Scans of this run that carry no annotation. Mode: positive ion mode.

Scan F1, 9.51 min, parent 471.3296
m/z	Relative
107.9647	8
148.9733	9
160.0944	9
162.9138	11
166.1239	8
195.0869	8
242.8866	11
256.9773	8
258.1131	10
258.1578	9
284.8120	10
352.8232	8
372.1583	9
378.3235	11
425.2885	11
427.2934	8
445.3075	9
471.3301	100

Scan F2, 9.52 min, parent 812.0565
m/z	Relative
87.0468	100
87.8700	30
117.0940	49
175.1319	39
203.1302	81
204.1358	29
229.1421	42
233.1798	29
255.1572	30
257.1654	34
261.1675	54
319.2068	30
417.2517	29
457.2812	30
649.3964	36
791.5252	58
792.0366	32
812.0543	36

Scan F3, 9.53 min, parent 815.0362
m/z	Relative
87.0457	19
88.0500	9
117.0954	8
145.0908	6
175.1332	5
201.1236	5
203.1269	21
204.1355	7
229.1386	5
261.1715	5
359.2052	5
457.2703	5
475.2921	7
649.4272	6
707.4756	7
791.5411	6
792.5171	8
815.0378	100

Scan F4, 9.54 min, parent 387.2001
m/z	Relative
73.9501	10
149.0243	9
160.0341	9
162.0472	12
173.0302	9
176.0610	9
177.1362	9
184.8847	10
193.1371	9
241.1085	9
242.1066	10
249.1538	11
341.1900	74
342.1968	9
346.1747	9
357.8747	13
385.2514	38
387.1978	100

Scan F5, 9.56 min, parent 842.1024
m/z	Relative
55.0406	50
87.0483	61
97.0676	49
117.0911	61
170.0283	94
173.1113	51
175.1362	84
186.1247	95
206.8885	46
233.1744	100
244.1710	59
291.2173	54
329.2327	61
505.3179	66
563.3813	80
621.4146	79
714.5325	47
815.0287	49

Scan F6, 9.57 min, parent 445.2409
m/z	Relative
147.0555	12
149.0340	16
162.9062	14
176.0663	12
183.8662	11
184.8866	15
199.0692	12
254.8276	16
295.1876	16
311.0236	11
341.1946	14
368.2989	12
371.2538	12
399.2348	24
400.2745	11
401.2416	13
443.3332	15
445.2399	100

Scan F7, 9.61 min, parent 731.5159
m/z	Relative
87.0490	57
96.9266	26
133.0847	20
157.1229	100
175.1338	38
177.1129	22
185.0867	22
190.0800	20
193.0487	23
203.1324	20
215.1675	20
255.1610	31
264.1879	26
371.2399	27
566.2335	20
686.4908	21
710.4822	31
712.4565	20

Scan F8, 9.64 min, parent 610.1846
m/z	Relative
147.0672	16
149.0448	28
167.0561	24
221.0841	29
239.0953	72
266.9986	15
285.0094	74
286.0097	17
299.0603	48
300.0622	18
301.0588	14
344.9751	19
355.0702	100
356.0697	31
357.0674	23
400.9856	14
415.0375	15
418.9945	22

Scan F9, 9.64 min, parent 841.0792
m/z	Relative
87.0454	95
88.0527	27
145.0864	31
175.1345	54
200.1201	29
203.1276	100
233.1772	35
261.1703	27
290.0899	24
300.8119	21
319.2137	40
371.2269	23
374.7475	26
417.2411	30
515.3083	26
533.3252	24
621.4289	25
765.4949	22

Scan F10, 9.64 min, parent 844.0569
m/z	Relative
87.0459	40
97.0323	9
101.0940	8
117.0910	13
145.0867	17
175.1331	14
200.1219	18
203.1304	17
229.1389	9
261.1686	16
262.1721	11
301.1637	8
341.1927	9
487.3100	9
533.3242	12
591.3652	9
821.0587	9
844.0568	100

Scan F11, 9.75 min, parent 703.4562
m/z	Relative
119.0861	11
140.9111	7
157.1304	8
181.9438	5
184.8837	7
216.0898	6
254.8275	7
268.8023	7
289.0107	6
318.9048	6
372.2379	7
430.1065	6
518.8703	6
525.7989	7
611.6357	6
676.9705	8
701.5380	9
703.4550	100

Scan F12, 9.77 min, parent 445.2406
m/z	Relative
157.0254	12
177.0620	9
183.0744	10
183.0960	9
192.0582	10
214.0897	11
277.1081	10
283.1468	11
328.0752	9
342.1950	10
354.2321	10
355.1306	10
399.2365	20
400.2446	17
442.3211	10
443.1403	10
443.3342	20
445.2418	100

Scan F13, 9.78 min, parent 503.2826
m/z	Relative
107.9682	10
135.0041	9
151.0941	12
175.9553	9
196.8622	11
200.0632	9
200.8569	10
245.8386	13
250.9611	11
260.9246	12
337.9755	9
380.0846	13
400.2344	16
411.2580	11
457.2717	29
458.2863	21
501.3371	19
503.2816	100

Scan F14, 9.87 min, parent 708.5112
m/z	Relative
140.9015	5
371.1537	4
383.1431	6
439.2050	8
440.2044	5
495.2653	100
495.3376	6
496.2665	39
497.2719	8
551.3276	96
552.3304	38
553.3324	11
607.3909	96
608.3959	36
609.3911	15
663.4529	86
664.4588	58
665.4625	16

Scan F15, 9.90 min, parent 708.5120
m/z	Relative
327.0826	3
383.1363	3
439.2026	18
440.2072	6
495.2666	84
496.2684	34
497.2805	3
551.3280	97
552.3311	25
553.3373	12
607.3895	100
608.3948	37
609.3997	8
663.4534	70
664.4556	37
664.5377	3
665.4586	12
666.4555	3

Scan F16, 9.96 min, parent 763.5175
m/z	Relative
80.9513	8
90.9770	15
101.0720	100
102.1303	44
158.9648	21
195.0020	14
206.8883	11
215.1206	9
216.9232	33
218.9217	16
226.9519	86
227.9547	11
362.9221	13
370.7827	10
420.8827	18
422.8846	11
706.1446	9
728.0095	11

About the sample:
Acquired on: maxis
Preparation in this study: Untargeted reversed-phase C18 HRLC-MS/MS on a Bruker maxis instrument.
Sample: medium: RPMI; run type: medium control
Study: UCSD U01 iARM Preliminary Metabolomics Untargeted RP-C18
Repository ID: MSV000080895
